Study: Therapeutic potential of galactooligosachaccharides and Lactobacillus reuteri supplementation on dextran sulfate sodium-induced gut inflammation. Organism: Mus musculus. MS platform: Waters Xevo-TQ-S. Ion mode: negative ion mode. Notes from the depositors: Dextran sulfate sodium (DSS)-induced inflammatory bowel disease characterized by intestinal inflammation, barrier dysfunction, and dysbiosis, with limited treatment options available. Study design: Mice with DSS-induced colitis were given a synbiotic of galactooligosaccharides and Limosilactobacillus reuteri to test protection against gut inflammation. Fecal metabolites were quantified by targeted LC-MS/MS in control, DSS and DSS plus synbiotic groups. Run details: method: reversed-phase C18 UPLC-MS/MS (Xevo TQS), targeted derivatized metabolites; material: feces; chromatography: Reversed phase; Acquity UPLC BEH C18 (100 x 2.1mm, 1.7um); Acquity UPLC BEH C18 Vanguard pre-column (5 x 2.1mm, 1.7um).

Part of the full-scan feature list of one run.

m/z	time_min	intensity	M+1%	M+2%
454.300	11.04	2.9e3	-	-
346.200	11.05	4.5e3	-	-
434.200	11.09	2.3e3	-	-
458.290	11.14	4.6e3	-	-
337.200	11.14	4.1e3	-	-
334.200	11.18	5.2e3	-	-
337.200	11.18	4.4e3	-	-
567.000	11.20	4.0e3	-	-
337.200	11.21	8.4e3	-	-
434.200	11.29	1.2e4	-	-
337.200	11.31	1.7e3	-	-
567.000	11.32	2.8e3	-	-
334.200	11.34	3.4e4	-	-
434.200	11.34	8.9e3	-	-
454.300	11.38	1.1e4	-	-
434.200	11.40	5.3e4	-	-
334.200	11.43	8.9e3	-	-
334.200	11.50	5.0e3	-	-
434.200	11.54	2.3e4	-	-
334.200	11.57	2.0e4	-	-
346.200	11.57	6.5e3	-	-
334.200	11.64	4.6e4	-	-
346.200	11.68	1.9e4	-	-
434.200	11.69	3.5e4	-	-
337.200	11.70	2.7e6	-	-
334.200	11.71	4.8e6	-	-
346.200	11.74	7.5e3	-	-
434.200	11.74	1.3e5	-	-
458.290	11.79	4.8e3	-	-
434.200	11.88	3.3e6	-	-
454.300	11.88	5.6e3	-	-
346.200	11.92	2.2e3	-	-
334.200	11.92	3.1e3	-	-
434.200	11.96	9.6e4	-	-
458.290	11.96	8.4e3	-	-
567.000	11.96	8.6e3	-	-
